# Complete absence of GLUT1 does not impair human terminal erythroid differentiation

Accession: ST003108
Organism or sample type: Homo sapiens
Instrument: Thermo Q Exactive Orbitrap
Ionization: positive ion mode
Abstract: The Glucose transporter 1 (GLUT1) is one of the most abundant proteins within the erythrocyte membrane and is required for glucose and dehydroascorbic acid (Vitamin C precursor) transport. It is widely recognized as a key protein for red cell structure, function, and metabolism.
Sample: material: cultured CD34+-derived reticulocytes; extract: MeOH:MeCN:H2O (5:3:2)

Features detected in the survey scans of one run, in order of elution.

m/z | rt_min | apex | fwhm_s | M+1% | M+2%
768.5883 | 2.77 | 5.3e4 | 39 | 46 | -
754.5691 | 2.77 | 3.6e4 | 41 | 43 | -
767.5758 | 2.77 | 1.5e4 | 21 | - | -
745.5553 | 2.77 | 1.5e4 | 14 | - | -
821.6223 | 2.77 | 1.1e4 | 43 | - | -
800.5811 | 2.77 | 1.0e4 | 19 | - | -
82.0659 | 2.77 | 9.3e3 | 6 | - | -
548.3341 | 2.77 | 9.3e3 | 2 | - | -
154.1338 | 2.77 | 8.8e3 | 7 | - | -
790.6198 | 2.77 | 8.2e3 | 33 | - | -
127.1060 | 2.77 | 8.1e3 | 7 | - | -
717.5886 | 2.77 | 7.8e3 | 12 | - | -
393.3472 | 2.77 | 7.4e3 | 4 | - | -
257.1356 | 2.77 | 5.9e3 | 4 | - | -
130.0976 | 2.77 | 5.4e3 | 6 | - | -
661.5271 | 2.78 | 7.6e3 | 4 | - | -
274.2737 | 2.78 | 7.6e3 | 8 | - | -
788.6676 | 2.78 | 7.0e3 | 17 | - | -
142.1106 | 2.78 | 6.5e3 | 9 | - | -
720.5458 | 2.78 | 6.4e3 | 9 | - | -
508.1881 | 2.78 | 6.3e3 | 9 | - | -
904.4748 | 2.78 | 5.7e3 | 9 | - | -
407.3521 | 2.79 | 3.5e4 | 4 | 23 | -
461.3232 | 2.79 | 2.3e4 | 3 | - | -
736.5750 | 2.79 | 1.1e4 | 41 | - | -
628.4989 | 2.80 | 1.6e4 | 7 | - | -
393.2973 | 2.80 | 8.0e3 | 7 | - | -
264.2682 | 2.80 | 8.0e3 | 8 | - | -
304.2995 | 2.80 | 6.1e3 | 7 | - | -
282.2788 | 2.81 | 3.5e4 | 2 | - | -
228.2320 | 2.82 | 4.3e4 | 3 | - | -
584.4724 | 2.82 | 2.7e4 | 4 | 31 | -
270.2789 | 2.82 | 1.3e4 | 2 | - | -
397.7242 | 2.82 | 9.5e3 | 12 | - | -
399.3248 | 2.82 | 6.7e3 | 3 | - | -
762.5038 | 2.82 | 9.8e4 | 15 | - | -
540.4464 | 2.82 | 5.9e4 | 4 | - | -
538.5189 | 2.82 | 5.0e4 | 8 | 43 | -
560.5009 | 2.82 | 4.5e4 | 8 | 31 | -
545.4016 | 2.82 | 2.3e4 | 4 | - | -
520.5083 | 2.82 | 2.1e4 | 8 | - | -
793.5539 | 2.82 | 2.0e4 | 28 | - | -
882.4909 | 2.82 | 8.3e3 | 42 | - | -
858.5822 | 2.82 | 6.4e3 | 8 | - | -
70.0489 | 2.82 | 5.0e3 | 5 | - | -
524.4512 | 2.83 | 1.3e4 | 4 | - | -
457.3495 | 2.85 | 1.1e5 | 5 | 25 | -
452.3942 | 2.85 | 6.9e4 | 5 | 30 | -
391.3415 | 2.85 | 3.0e4 | 5 | 31 | -
480.4254 | 2.85 | 1.8e4 | 5 | - | -
541.4498 | 2.85 | 1.7e4 | 4 | - | -
119.0899 | 2.85 | 9.4e3 | 71 | - | -
521.5115 | 2.85 | 7.8e3 | 7 | - | -
772.5814 | 2.85 | 7.1e3 | 15 | - | -
144.1019 | 2.85 | 6.9e3 | 9 | - | -
190.0713 | 2.85 | 6.8e3 | 4 | - | -
413.3234 | 2.86 | 1.2e5 | 5 | 28 | -
408.3681 | 2.86 | 9.7e4 | 5 | 25 | -
496.4203 | 2.86 | 6.4e4 | 5 | 29 | -
436.3994 | 2.86 | 4.7e4 | 5 | 23 | -
501.3757 | 2.86 | 4.3e4 | 5 | 26 | -
154.9902 | 2.86 | 4.2e4 | 41 | - | -
135.0791 | 2.86 | 2.9e4 | 9 | - | -
766.5725 | 2.86 | 2.5e4 | 23 | - | -
195.1227 | 2.86 | 2.1e4 | 5 | - | -
719.5406 | 2.86 | 1.6e4 | 35 | - | -
810.5002 | 2.86 | 1.3e4 | 14 | - | -
872.5359 | 2.86 | 9.9e3 | 14 | - | -
224.9881 | 2.86 | 7.9e3 | 10 | - | -
821.5272 | 2.86 | 7.9e3 | 19 | - | -
99.0142 | 2.86 | 6.9e3 | 5 | - | -
369.2974 | 2.87 | 1.4e5 | 5 | 23 | -
364.3419 | 2.87 | 4.6e4 | 5 | 26 | -
392.3731 | 2.87 | 4.3e4 | 5 | - | -
151.0972 | 2.87 | 3.6e4 | 8 | - | -
347.3154 | 2.87 | 1.8e4 | 5 | - | -
159.9692 | 2.87 | 8.7e3 | 20 | - | -
121.0763 | 2.87 | 7.7e3 | 6 | - | -
171.0994 | 2.87 | 6.8e3 | 7 | - | -
172.1524 | 2.87 | 5.8e3 | 7 | - | -
520.3394 | 2.88 | 7.6e4 | 6 | 33 | -
325.2711 | 2.88 | 5.7e4 | 5 | 18 | -
348.3470 | 2.88 | 1.4e4 | 4 | - | -
107.0707 | 2.88 | 1.1e4 | 3 | - | -
622.4434 | 2.88 | 9.4e3 | 11 | - | -
783.0677 | 2.88 | 6.8e3 | 11 | - | -
763.5071 | 2.89 | 4.8e4 | 14 | - | -
542.3213 | 2.89 | 2.2e4 | 7 | 28 | -
98.0480 | 2.89 | 9.9e3 | 8 | - | -
122.9643 | 2.89 | 9.8e3 | 33 | - | -
123.0749 | 2.89 | 9.5e3 | 16 | - | -
407.7556 | 2.89 | 9.4e3 | 22 | - | -
105.0452 | 2.89 | 9.3e3 | 11 | - | -
810.6522 | 2.89 | 8.1e3 | 19 | - | -
117.1389 | 2.89 | 7.3e3 | 20 | - | -
174.0899 | 2.89 | 6.7e3 | 7 | - | -
811.5046 | 2.89 | 6.0e3 | 5 | - | -
128.9510 | 2.89 | 5.6e3 | 6 | - | -
136.0870 | 2.89 | 7.0e4 | 9 | - | -
788.5200 | 2.89 | 6.0e4 | 19 | 50 | -
718.5372 | 2.89 | 3.9e4 | 31 | - | -
134.0713 | 2.89 | 2.4e4 | 9 | - | -
784.4864 | 2.89 | 2.1e4 | 13 | 46 | -
175.0980 | 2.89 | 1.9e4 | 9 | - | -
141.9586 | 2.89 | 1.5e4 | 40 | - | -
820.5229 | 2.89 | 1.3e4 | 19 | - | -
112.0954 | 2.89 | 1.0e4 | 7 | - | -
218.1036 | 2.89 | 1.0e4 | 7 | - | -
797.6198 | 2.89 | 9.1e3 | 61 | - | -
137.1073 | 2.89 | 7.5e3 | 11 | - | -
130.0976 | 2.89 | 7.1e3 | 6 | - | -
188.0930 | 2.89 | 7.0e3 | 6 | - | -
565.4225 | 2.90 | 3.0e4 | 7 | 40 | -
367.3358 | 2.90 | 2.0e4 | 5 | - | -
352.3573 | 2.90 | 9.8e3 | 3 | - | -
601.3206 | 2.90 | 9.2e3 | 3 | - | -
771.6070 | 2.90 | 8.7e3 | 22 | - | -
468.3893 | 2.90 | 7.6e3 | 42 | - | -
415.3299 | 2.90 | 7.5e3 | 2 | - | -
377.3138 | 2.91 | 6.1e4 | 3 | - | -
355.3318 | 2.91 | 5.7e4 | 3 | 23 | -
270.2790 | 2.91 | 2.0e4 | 3 | - | -
599.3238 | 2.91 | 1.7e4 | 4 | - | -
400.3897 | 2.91 | 1.5e4 | 2 | - | -
110.5221 | 2.92 | 2.3e4 | 23 | - | -
90.0556 | 2.92 | 9.0e3 | 18 | - | -
418.7477 | 2.92 | 8.9e3 | 18 | - | -
82.0533 | 2.93 | 8.3e4 | 7 | - | -
102.0748 | 2.93 | 8.4e3 | 23 | - | -
128.1071 | 2.93 | 6.9e3 | 54 | - | -
170.1538 | 2.93 | 5.8e3 | 11 | - | -
190.0714 | 2.93 | 5.5e3 | 6 | - | -
766.5378 | 2.94 | 1.6e5 | 18 | 48 | -
724.5266 | 2.94 | 1.3e5 | 17 | 41 | 11
716.5218 | 2.94 | 8.4e4 | 18 | 43 | -
742.5351 | 2.94 | 7.8e4 | 38 | 39 | -
228.1957 | 2.94 | 2.2e4 | 2 | - | -
226.1800 | 2.94 | 1.7e4 | 2 | - | -
193.1586 | 2.94 | 7.4e3 | 6 | - | -
757.6209 | 2.94 | 5.8e3 | 7 | - | -
99.0143 | 2.95 | 6.7e3 | 12 | - | -
904.4748 | 2.95 | 6.5e3 | 9 | - | -
127.1232 | 2.95 | 6.4e3 | 6 | - | -
862.6258 | 2.95 | 5.9e3 | 3 | - | -
274.2738 | 2.95 | 5.4e3 | 8 | - | -
429.3725 | 2.95 | 5.0e3 | 5 | - | -
110.0204 | 2.95 | 2.5e5 | 42 | - | -
87.0924 | 2.95 | 1.8e5 | 2 | - | -
111.0921 | 2.95 | 1.5e5 | 8 | - | -
126.1027 | 2.95 | 1.5e5 | 4 | 7 | -
123.0793 | 2.95 | 9.9e4 | 7 | - | -
98.5126 | 2.95 | 9.2e4 | 42 | - | -
128.1184 | 2.95 | 7.8e4 | 4 | - | -
97.0766 | 2.95 | 7.7e4 | 4 | - | -
153.1134 | 2.95 | 6.4e4 | 4 | - | -
70.0660 | 2.95 | 5.0e4 | 4 | - | -
89.5074 | 2.95 | 4.7e4 | 19 | - | -
99.0922 | 2.95 | 4.2e4 | 4 | - | -
163.9905 | 2.95 | 4.0e4 | 34 | - | -
155.1290 | 2.95 | 3.9e4 | 4 | - | -
138.1026 | 2.95 | 3.9e4 | 4 | - | -
182.9851 | 2.95 | 2.9e4 | 38 | - | -
167.1291 | 2.95 | 2.6e4 | 4 | - | -
150.1026 | 2.95 | 2.5e4 | 8 | - | -
109.0228 | 2.95 | 2.0e4 | 35 | - | -
180.1243 | 2.95 | 9.3e3 | 7 | - | -
82.0659 | 2.95 | 8.7e3 | 8 | - | -
772.6162 | 2.95 | 7.6e3 | 4 | - | -
103.0871 | 2.95 | 7.5e3 | 4 | - | -
131.9299 | 2.95 | 7.5e3 | 16 | - | -
117.1026 | 2.95 | 7.4e3 | 3 | - | -
98.0606 | 2.95 | 6.8e3 | 4 | - | -
368.4247 | 2.95 | 5.9e3 | 4 | - | -
140.9513 | 2.95 | 5.2e3 | 10 | - | -
204.1232 | 2.96 | 1.2e4 | 71 | - | -
73.0724 | 2.96 | 9.2e3 | 5 | - | -
139.1230 | 2.96 | 9.0e3 | 17 | - | -
156.0767 | 2.96 | 8.2e3 | 3 | - | -
687.1170 | 2.96 | 8.0e3 | 2 | - | -
326.2838 | 2.97 | 1.8e4 | 5 | - | -
473.3447 | 2.98 | 7.1e3 | 40 | - | -
165.9910 | 2.98 | 6.8e3 | 20 | - | -
128.9510 | 2.98 | 5.6e3 | 7 | - | -
186.9810 | 2.98 | 5.2e3 | 5 | - | -
391.3292 | 2.99 | 3.1e4 | 2 | - | -
172.9563 | 2.99 | 2.1e4 | 38 | - | -
270.2789 | 2.99 | 1.1e4 | 2 | - | -
423.3463 | 2.99 | 8.0e3 | 4 | - | -
142.1106 | 3.00 | 7.4e3 | 40 | - | -
130.5334 | 3.00 | 7.0e3 | 11 | - | -
174.9534 | 3.00 | 6.5e3 | 9 | - | -
110.5222 | 3.01 | 2.3e4 | 9 | - | -
609.4958 | 3.01 | 2.0e4 | 4 | 46 | -
587.5140 | 3.01 | 1.6e4 | 4 | 39 | -
632.5719 | 3.01 | 8.7e3 | 3 | - | -
782.0608 | 3.01 | 7.5e3 | 7 | - | -
419.3148 | 3.01 | 6.9e3 | 3 | - | -
768.4904 | 3.01 | 6.2e3 | 5 | - | -
676.5462 | 3.01 | 5.6e3 | 6 | - | -
77.9996 | 3.01 | 5.3e3 | 4 | - | -
193.1311 | 3.01 | 4.7e3 | 7 | - | -
328.3207 | 3.01 | 4.2e4 | 2 | - | -
383.3304 | 3.01 | 4.2e4 | 9 | 29 | -
628.4154 | 3.01 | 1.4e4 | 2 | - | -
138.9953 | 3.01 | 1.0e4 | 27 | - | -
200.9956 | 3.01 | 9.3e3 | 28 | - | -
571.4353 | 3.01 | 8.6e3 | 4 | - | -
207.0175 | 3.01 | 8.0e3 | 30 | - | -
702.5397 | 3.01 | 5.5e3 | 4 | - | -
205.0171 | 3.02 | 2.6e4 | 37 | - | -
384.3469 | 3.02 | 6.2e3 | 3 | - | -
482.3237 | 3.02 | 4.9e3 | 4 | - | -
242.2842 | 3.02 | 4.6e3 | 8 | - | -
593.4170 | 3.03 | 3.0e4 | 4 | 38 | -
406.3283 | 3.03 | 9.6e3 | 4 | - | -
582.2069 | 3.03 | 8.0e3 | 7 | - | -
409.3309 | 3.04 | 5.1e4 | 2 | - | -
431.3128 | 3.04 | 3.6e4 | 2 | - | -
746.5087 | 3.04 | 3.3e4 | 19 | 45 | -
395.3154 | 3.04 | 3.0e4 | 2 | - | -
417.2971 | 3.04 | 2.0e4 | 2 | - | -
242.2476 | 3.04 | 1.8e4 | 2 | - | -
454.3886 | 3.04 | 1.6e4 | 2 | - | -
580.3606 | 3.04 | 1.4e4 | 5 | - | -
135.0029 | 3.04 | 6.8e3 | 19 | - | -
708.5110 | 3.05 | 1.1e5 | 8 | 46 | 13
680.4798 | 3.05 | 3.1e4 | 9 | 45 | -
738.5040 | 3.05 | 2.5e4 | 33 | 45 | -
357.1467 | 3.05 | 1.9e4 | 15 | - | -
786.5014 | 3.05 | 6.4e3 | 7 | - | -
406.7477 | 3.05 | 5.5e3 | 6 | - | -
243.1355 | 3.05 | 5.2e3 | 4 | - | -
117.1390 | 3.05 | 5.1e3 | 14 | - | -
663.4531 | 3.06 | 4.9e4 | 10 | - | -
249.1849 | 3.06 | 1.6e4 | 4 | - | -
356.2792 | 3.06 | 9.6e3 | 2 | - | -
368.3394 | 3.06 | 7.1e3 | 3 | - | -
117.0744 | 3.06 | 6.2e3 | 4 | - | -
107.9673 | 3.06 | 6.2e3 | 13 | - | -
368.4250 | 3.06 | 5.9e3 | 4 | - | -
148.0968 | 3.06 | 5.9e3 | 17 | - | -
200.9724 | 3.06 | 5.8e3 | 7 | - | -
311.2557 | 3.06 | 5.8e3 | 5 | - | -
172.1525 | 3.06 | 5.5e3 | 9 | - | -
610.1840 | 3.06 | 5.3e3 | 14 | - | -
117.1026 | 3.06 | 4.6e3 | 5 | - | -
385.3463 | 3.07 | 1.0e5 | 4 | 32 | -
403.3571 | 3.07 | 2.4e4 | 4 | 36 | -
195.1228 | 3.07 | 4.7e3 | 5 | - | -
424.3628 | 3.08 | 5.8e3 | 8 | - | -
81.0456 | 3.08 | 2.0e5 | 3 | - | -
664.4565 | 3.08 | 2.6e4 | 8 | 28 | -
107.0609 | 3.08 | 7.7e3 | 5 | - | -
647.6156 | 3.08 | 7.1e3 | 6 | - | -
848.5364 | 3.08 | 6.3e3 | 4 | - | -
437.3457 | 3.08 | 5.2e3 | 4 | - | -
685.4351 | 3.09 | 1.2e5 | 9 | 40 | 13
557.0944 | 3.09 | 1.1e5 | 6 | - | -
560.0921 | 3.09 | 1.5e4 | 7 | 48 | -
415.3566 | 3.09 | 1.3e4 | 4 | - | -
567.1946 | 3.09 | 1.3e4 | 5 | - | -
299.0616 | 3.09 | 9.8e3 | 6 | - | -
521.1394 | 3.09 | 8.5e3 | 5 | - | -
520.3556 | 3.10 | 7.2e3 | 18 | - | -
257.1677 | 3.10 | 7.0e3 | 37 | - | -
633.1492 | 3.11 | 1.5e5 | 3 | 54 | 38
656.2251 | 3.11 | 1.3e5 | 2 | 61 | 43
564.1963 | 3.11 | 1.0e5 | 6 | 49 | 31
371.1008 | 3.11 | 9.8e4 | 3 | 28 | 15
223.0634 | 3.11 | 8.6e4 | 3 | - | -
355.0694 | 3.11 | 3.3e4 | 3 | - | -
281.0508 | 3.11 | 3.2e4 | 6 | - | -
445.1194 | 3.11 | 2.8e4 | 3 | 35 | -
322.0774 | 3.11 | 1.7e4 | 6 | - | -
224.0625 | 3.11 | 1.3e4 | 2 | - | -
415.0363 | 3.11 | 1.3e4 | 5 | - | -
248.0586 | 3.11 | 1.1e4 | 3 | - | -
520.1395 | 3.11 | 9.9e3 | 6 | - | -
503.1072 | 3.11 | 7.5e3 | 6 | - | -
508.1882 | 3.11 | 6.6e3 | 10 | - | -
304.2997 | 3.11 | 6.3e3 | 10 | - | -
389.1113 | 3.11 | 5.8e3 | 3 | - | -
281.1648 | 3.11 | 4.8e3 | 5 | - | -
100.0636 | 3.12 | 1.7e5 | 4 | - | -
541.1204 | 3.12 | 1.3e5 | 5 | 49 | 31
72.0691 | 3.12 | 1.1e5 | 4 | - | -
558.0949 | 3.12 | 5.4e4 | 6 | - | -
559.0922 | 3.12 | 4.3e4 | 5 | - | -
519.1391 | 3.12 | 1.6e4 | 7 | - | -
463.3774 | 3.12 | 1.1e4 | 4 | - | -
96.0688 | 3.12 | 1.0e4 | 6 | - | -
593.1564 | 3.12 | 8.7e3 | 2 | - | -
137.0249 | 3.12 | 7.3e3 | 44 | - | -
149.0449 | 3.12 | 6.2e3 | 12 | - | -
282.2215 | 3.12 | 4.3e3 | 5 | - | -
503.3701 | 3.13 | 2.4e4 | 3 | 36 | -
717.6356 | 3.13 | 1.1e4 | 11 | 43 | -
822.5636 | 3.13 | 8.4e3 | 6 | - | -
497.2790 | 3.13 | 7.9e3 | 20 | - | -
745.5911 | 3.13 | 7.7e3 | 39 | - | -
701.4099 | 3.13 | 6.8e3 | 8 | - | -
880.4750 | 3.13 | 6.2e3 | 16 | - | -
749.5300 | 3.13 | 5.5e3 | 10 | - | -
794.5325 | 3.14 | 2.5e4 | 7 | 48 | -
812.5430 | 3.14 | 2.4e4 | 7 | 46 | -
646.6128 | 3.14 | 1.5e4 | 23 | 56 | -
838.5556 | 3.14 | 1.4e4 | 7 | 55 | -
455.3128 | 3.14 | 1.3e4 | 12 | - | -
819.6049 | 3.14 | 9.8e3 | 7 | - | -
339.2870 | 3.14 | 9.0e3 | 2 | - | -
401.3411 | 3.14 | 7.7e3 | 4 | - | -
642.5790 | 3.14 | 7.6e3 | 6 | - | -
772.6167 | 3.14 | 7.0e3 | 10 | - | -
193.1587 | 3.14 | 6.1e3 | 12 | - | -
842.6036 | 3.14 | 5.7e3 | 5 | - | -
547.3580 | 3.14 | 5.2e3 | 4 | - | -
270.2790 | 3.14 | 1.3e5 | 2 | 20 | -
441.3338 | 3.14 | 6.5e4 | 3 | 29 | -
668.5946 | 3.14 | 5.4e4 | 7 | - | -
790.5662 | 3.14 | 2.6e4 | 7 | - | -
772.5487 | 3.14 | 1.8e4 | 11 | 50 | -
824.5790 | 3.14 | 1.6e4 | 6 | 36 | -
814.5739 | 3.14 | 1.5e4 | 7 | - | -
419.3516 | 3.14 | 1.3e4 | 3 | - | -
665.5686 | 3.14 | 1.1e4 | 4 | - | -
908.7747 | 3.14 | 1.1e4 | 7 | - | -
797.5245 | 3.14 | 9.2e3 | 8 | - | -
475.2971 | 3.14 | 8.4e3 | 6 | - | -
301.1408 | 3.14 | 7.8e3 | 15 | - | -
642.4810 | 3.14 | 7.5e3 | 6 | - | -
836.6097 | 3.14 | 6.7e3 | 9 | - | -
882.7588 | 3.14 | 5.7e3 | 3 | - | -
799.6388 | 3.14 | 5.7e3 | 3 | - | -
852.5340 | 3.14 | 5.5e3 | 5 | - | -
118.0655 | 3.14 | 4.6e3 | 8 | - | -
515.3921 | 3.15 | 8.6e3 | 2 | - | -
840.5705 | 3.15 | 8.4e3 | 8 | - | -
491.3497 | 3.16 | 1.1e4 | 3 | - | -
457.3294 | 3.16 | 7.2e3 | 3 | - | -
799.5400 | 3.16 | 6.8e3 | 32 | - | -
111.5223 | 3.16 | 6.1e3 | 16 | - | -
824.6498 | 3.16 | 4.0e3 | 4 | - | -
780.5509 | 3.17 | 2.6e5 | 7 | 48 | -
804.5504 | 3.17 | 2.5e5 | 9 | 50 | -
298.3104 | 3.17 | 7.4e4 | 2 | - | -
140.0682 | 3.17 | 6.1e4 | 8 | - | -
792.5882 | 3.17 | 4.0e4 | 11 | 54 | -
669.5981 | 3.17 | 2.7e4 | 6 | - | -
670.6101 | 3.17 | 2.5e4 | 6 | 48 | -
641.4783 | 3.17 | 1.4e4 | 6 | - | -
791.5719 | 3.17 | 1.2e4 | 7 | - | -
601.4860 | 3.17 | 9.3e3 | 9 | 62 | -
788.5517 | 3.17 | 9.2e3 | 6 | - | -
815.5757 | 3.17 | 8.8e3 | 6 | - | -
466.4104 | 3.17 | 8.0e3 | 3 | - | -
778.5351 | 3.17 | 6.6e3 | 6 | - | -
858.5850 | 3.17 | 6.0e3 | 8 | - | -
603.5105 | 3.17 | 5.9e3 | 6 | - | -
904.4751 | 3.17 | 5.4e3 | 6 | - | -
647.5582 | 3.17 | 5.1e3 | 3 | - | -
381.2972 | 3.18 | 1.5e5 | 2 | 26 | -
586.5166 | 3.18 | 4.4e4 | 5 | 39 | -
831.5707 | 3.18 | 1.8e4 | 7 | - | -
809.6653 | 3.18 | 1.7e4 | 5 | 62 | -
907.7718 | 3.18 | 1.4e4 | 6 | - | -
471.3656 | 3.18 | 1.2e4 | 3 | - | -
802.5948 | 3.18 | 1.0e4 | 11 | 56 | -
881.7561 | 3.18 | 7.1e3 | 5 | - | -
433.2983 | 3.18 | 6.6e3 | 10 | - | -
745.5549 | 3.18 | 6.5e3 | 9 | - | -
135.1169 | 3.18 | 6.1e3 | 18 | - | -
769.6717 | 3.18 | 5.1e3 | 3 | - | -
531.3869 | 3.18 | 4.8e3 | 12 | - | -
179.0638 | 3.18 | 4.1e3 | 4 | - | -
256.2632 | 3.19 | 2.2e5 | 2 | 16 | -
422.3837 | 3.19 | 6.8e3 | 11 | - | -
742.5719 | 3.19 | 6.4e3 | 6 | - | -
797.5855 | 3.20 | 4.8e3 | 8 | - | -
385.3461 | 3.21 | 3.7e4 | 3 | 27 | -
367.3357 | 3.21 | 3.2e4 | 4 | 28 | -
403.3567 | 3.21 | 2.1e4 | 3 | - | -
383.3133 | 3.21 | 1.1e4 | 2 | - | -
200.2008 | 3.21 | 9.4e3 | 76 | - | -
501.3761 | 3.21 | 6.3e3 | 11 | - | -
433.3311 | 3.21 | 5.7e3 | 11 | - | -
116.1437 | 3.21 | 2.4e4 | 17 | - | -
383.3307 | 3.21 | 1.8e4 | 7 | 35 | -
635.4651 | 3.21 | 1.3e4 | 9 | - | -
564.5348 | 3.21 | 1.3e4 | 7 | 42 | -
515.8648 | 3.21 | 1.2e4 | 3 | - | -
172.1525 | 3.21 | 7.3e3 | 31 | - | -
137.0652 | 3.21 | 6.0e3 | 14 | - | -
437.3453 | 3.21 | 5.9e3 | 11 | - | -
955.5899 | 3.22 | 1.3e4 | 3 | - | -
227.1252 | 3.22 | 8.0e3 | 49 | - | -
267.1566 | 3.22 | 7.1e3 | 20 | - | -
461.3718 | 3.22 | 6.0e3 | 5 | - | -
702.2128 | 3.22 | 5.2e3 | 7 | - | -
424.3630 | 3.22 | 5.1e3 | 7 | - | -
311.2556 | 3.22 | 5.0e3 | 8 | - | -
